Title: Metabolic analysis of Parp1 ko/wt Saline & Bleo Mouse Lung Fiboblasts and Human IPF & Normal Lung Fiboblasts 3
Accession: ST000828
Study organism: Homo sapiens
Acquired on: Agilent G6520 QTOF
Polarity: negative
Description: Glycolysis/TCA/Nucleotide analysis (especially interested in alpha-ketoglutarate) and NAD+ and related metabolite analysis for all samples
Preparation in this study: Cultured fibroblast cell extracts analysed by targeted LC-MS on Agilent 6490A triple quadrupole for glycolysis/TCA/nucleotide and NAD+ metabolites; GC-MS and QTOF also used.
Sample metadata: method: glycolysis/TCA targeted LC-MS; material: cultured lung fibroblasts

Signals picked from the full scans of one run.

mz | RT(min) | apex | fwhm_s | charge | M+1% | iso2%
978.974 | 33.41 | 2.3e3 | 6 | - | - | -
796.019 | 33.41 | 2.1e3 | 6 | - | - | -
305.245 | 33.41 | 1.9e3 | 5 | - | - | -
284.267 | 33.41 | 1.7e3 | 89 | - | - | -
469.942 | 33.41 | 1.1e3 | 11 | - | - | -
345.009 | 33.41 | 1.0e3 | 9 | - | - | -
593.978 | 33.41 | 1.0e3 | 15 | - | - | -
1043.031 | 33.41 | 8.5e2 | 10 | - | - | -
279.232 | 33.41 | 7.8e2 | 58 | - | - | -
924.044 | 33.41 | 7.8e2 | 6 | - | - | -
962.993 | 33.41 | 7.2e2 | 10 | - | - | -
221.116 | 33.41 | 7.1e2 | 8 | - | - | -
709.942 | 33.41 | 7.0e2 | 21 | - | - | -
281.248 | 33.42 | 2.1e3 | 90 | 1 | 22 | -
223.023 | 33.42 | 7.5e2 | 26 | - | - | -
150.934 | 33.44 | 1.4e3 | 22 | - | - | -
183.005 | 33.44 | 1.1e3 | 21 | - | - | -
209.069 | 33.44 | 9.9e2 | 6 | - | - | -
387.010 | 33.44 | 9.6e2 | 11 | - | - | -
269.244 | 33.44 | 9.6e2 | 9 | - | - | -
235.179 | 33.46 | 1.5e3 | 46 | - | - | -
417.073 | 33.46 | 8.4e2 | 54 | - | - | -
725.498 | 33.46 | 7.6e2 | 11 | - | - | -
277.049 | 33.46 | 7.0e2 | 11 | - | - | -
293.175 | 33.47 | 7.3e2 | 8 | - | - | -
723.976 | 33.49 | 7.4e2 | 12 | - | - | -
345.088 | 33.51 | 1.0e3 | 10 | - | - | -
711.473 | 33.51 | 8.9e2 | 13 | - | - | -
242.175 | 33.57 | 1.1e3 | 9 | - | - | -
828.985 | 33.57 | 1.0e3 | 5 | - | - | -
269.246 | 33.57 | 9.7e2 | 35 | - | - | -
152.932 | 33.57 | 9.1e2 | 34 | - | - | -
265.148 | 33.57 | 7.5e2 | 19 | - | - | -
882.995 | 33.57 | 7.2e2 | 20 | - | - | -
274.049 | 33.64 | 1.2e3 | 12 | - | - | -
116.970 | 33.66 | 1.8e3 | 105 | - | - | -
174.991 | 33.66 | 7.2e2 | 16 | - | - | -
225.082 | 33.66 | 7.2e2 | 21 | - | - | -
176.990 | 33.67 | 9.9e2 | 40 | - | - | -
299.003 | 33.67 | 9.3e2 | 25 | - | - | -
263.052 | 33.72 | 1.5e3 | 58 | - | - | -
250.039 | 33.74 | 7.7e2 | 28 | - | - | -
417.068 | 33.76 | 7.3e2 | 13 | - | - | -
248.042 | 33.82 | 1.9e3 | 70 | - | - | -
208.071 | 33.82 | 1.7e3 | 56 | - | - | -
724.984 | 33.84 | 7.4e2 | 18 | - | - | -
325.011 | 33.87 | 8.7e2 | 21 | - | - | -
725.509 | 33.89 | 7.8e2 | 4 | - | - | -
305.242 | 33.92 | 9.0e2 | 8 | - | - | -
242.175 | 33.94 | 7.8e2 | 10 | - | - | -
199.170 | 33.97 | 7.4e2 | 24 | - | - | -
723.484 | 34.01 | 1.0e3 | 16 | - | - | -
274.051 | 34.04 | 1.3e3 | 27 | - | - | -
210.932 | 34.07 | 1.0e3 | 9 | - | - | -
116.967 | 34.14 | 1.4e3 | 12 | - | - | -
135.032 | 34.16 | 7.4e2 | 34 | - | - | -
177.038 | 34.19 | 7.4e2 | 5 | - | - | -
242.176 | 34.21 | 7.4e2 | 15 | - | - | -
113.021 | 34.22 | 9.7e2 | 28 | - | - | -
757.981 | 34.22 | 7.4e2 | 21 | - | - | -
417.074 | 34.24 | 7.3e2 | 9 | - | - | -
177.042 | 34.29 | 7.4e2 | 5 | - | - | -
311.170 | 34.32 | 7.8e2 | 15 | - | - | -
208.069 | 34.34 | 1.4e3 | 14 | - | - | -
1176.228 | 34.36 | 1.2e3 | 13 | - | - | -
210.929 | 34.36 | 9.8e2 | 28 | - | - | -
593.979 | 34.36 | 7.5e2 | 7 | - | - | -
469.944 | 34.36 | 7.4e2 | 15 | - | - | -
281.246 | 34.39 | 1.5e3 | 11 | - | - | -
208.072 | 34.44 | 1.5e3 | 47 | - | - | -
262.062 | 34.44 | 7.5e2 | 21 | - | - | -
176.987 | 34.46 | 1.1e3 | 35 | - | - | -
223.019 | 34.46 | 7.2e2 | 31 | - | - | -
417.071 | 34.51 | 7.9e2 | 50 | - | - | -
725.504 | 34.52 | 7.9e2 | 41 | - | - | -
345.009 | 34.52 | 7.6e2 | 9 | - | - | -
284.267 | 34.54 | 1.5e3 | 28 | - | - | -
281.248 | 34.54 | 1.4e3 | 27 | - | - | -
757.974 | 34.54 | 8.8e2 | 18 | - | - | -
603.959 | 34.54 | 8.0e2 | 28 | - | - | -
347.008 | 34.56 | 8.8e2 | 23 | - | - | -
183.005 | 34.59 | 8.7e2 | 10 | - | - | -
242.175 | 34.61 | 9.1e2 | 6 | - | - | -
263.055 | 34.69 | 1.4e3 | 11 | - | - | -
210.933 | 34.69 | 7.6e2 | 13 | - | - | -
199.169 | 34.72 | 7.9e2 | 52 | - | - | -
263.051 | 34.91 | 1.3e3 | 8 | - | - | -
248.044 | 34.94 | 1.5e3 | 6 | - | - | -
